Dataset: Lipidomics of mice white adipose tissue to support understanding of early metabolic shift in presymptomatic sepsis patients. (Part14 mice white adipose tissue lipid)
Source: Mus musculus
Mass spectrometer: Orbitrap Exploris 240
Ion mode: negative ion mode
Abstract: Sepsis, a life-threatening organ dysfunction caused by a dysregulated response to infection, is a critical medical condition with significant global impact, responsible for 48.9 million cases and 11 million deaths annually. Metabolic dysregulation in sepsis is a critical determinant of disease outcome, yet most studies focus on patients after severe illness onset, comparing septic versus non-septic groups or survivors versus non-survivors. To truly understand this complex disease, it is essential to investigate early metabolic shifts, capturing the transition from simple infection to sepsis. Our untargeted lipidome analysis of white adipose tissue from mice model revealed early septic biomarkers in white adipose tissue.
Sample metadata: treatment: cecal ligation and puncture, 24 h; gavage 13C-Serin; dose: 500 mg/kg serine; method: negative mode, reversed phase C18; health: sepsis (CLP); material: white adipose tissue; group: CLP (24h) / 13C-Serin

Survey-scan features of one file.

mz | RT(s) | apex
911.095 | 224 | 1.3e5
826.101 | 225 | 3.0e5
857.057 | 225 | 2.6e5
867.128 | 225 | 2.5e5
853.051 | 225 | 2.0e5
888.051 | 225 | 1.8e5
812.103 | 225 | 1.8e5
815.153 | 225 | 1.7e5
431.104 | 225 | 1.6e5
763.156 | 225 | 1.5e5
227.494 | 225 | 1.4e5
203.087 | 226 | 8.5e5
868.049 | 226 | 8.1e5
224.027 | 226 | 6.1e5
816.071 | 226 | 5.6e5
878.077 | 226 | 5.3e5
1437.316 | 226 | 5.1e5
225.025 | 226 | 5.0e5
849.123 | 226 | 4.3e5
841.173 | 226 | 3.8e5
831.044 | 226 | 3.6e5
783.097 | 226 | 3.6e5
624.425 | 226 | 3.5e5
754.178 | 226 | 3.4e5
773.069 | 226 | 3.1e5
773.142 | 226 | 3.1e5
709.169 | 226 | 3.0e5
797.165 | 226 | 2.7e5
203.074 | 226 | 2.7e5
856.053 | 226 | 2.5e5
827.060 | 226 | 2.4e5
855.055 | 226 | 2.3e5
886.053 | 226 | 2.1e5
865.503 | 226 | 2.0e5
201.071 | 226 | 1.9e5
421.226 | 226 | 1.9e5
912.094 | 226 | 1.9e5
854.052 | 226 | 1.8e5
1419.267 | 226 | 1.7e5
824.469 | 226 | 1.4e5
746.168 | 226 | 6.2e5
562.388 | 226 | 5.5e5
844.014 | 226 | 5.5e5
896.082 | 226 | 2.4e5
507.121 | 226 | 2.4e5
841.070 | 226 | 2.0e5
813.101 | 226 | 1.6e5
445.085 | 226 | 1.5e5
846.011 | 227 | 7.7e5
447.064 | 227 | 4.4e5
357.013 | 227 | 2.9e5
807.043 | 227 | 2.4e5
910.095 | 227 | 2.1e5
873.044 | 227 | 1.7e5
816.152 | 227 | 1.3e5
645.130 | 228 | 2.9e5
822.549 | 228 | 1.7e5
754.076 | 228 | 6.1e5
725.120 | 228 | 5.6e5
1180.338 | 228 | 2.5e5
669.120 | 228 | 2.5e5
646.129 | 228 | 2.1e5
744.047 | 229 | 6.5e5
710.476 | 229 | 3.9e5
572.107 | 229 | 2.3e5
479.224 | 229 | 2.1e5
736.016 | 229 | 2.1e5
483.348 | 229 | 1.9e5
734.018 | 229 | 1.8e5
514.411 | 229 | 1.4e5
806.497 | 230 | 4.0e5
576.146 | 230 | 1.5e5
656.159 | 230 | 1.5e5
544.157 | 231 | 2.8e5
554.186 | 231 | 1.8e5
473.329 | 231 | 1.4e5
684.461 | 232 | 1.7e5
660.460 | 232 | 1.6e5
209.834 | 232 | 1.4e5
570.174 | 232 | 2.3e5
257.819 | 232 | 1.5e5
595.101 | 233 | 8.6e5
784.068 | 234 | 3.8e5
774.039 | 234 | 1.9e5
721.127 | 234 | 1.3e5
341.049 | 234 | 2.0e5
755.115 | 234 | 1.9e5
504.135 | 234 | 1.5e5
205.840 | 236 | 4.1e5
261.892 | 236 | 2.1e5
263.889 | 236 | 1.6e5
474.362 | 237 | 3.3e5
299.002 | 238 | 2.5e5
841.502 | 238 | 1.6e5
715.125 | 238 | 8.0e5
554.187 | 238 | 6.8e5
473.329 | 238 | 6.6e5
548.152 | 238 | 4.1e5
545.291 | 238 | 2.8e5
588.165 | 238 | 2.5e5
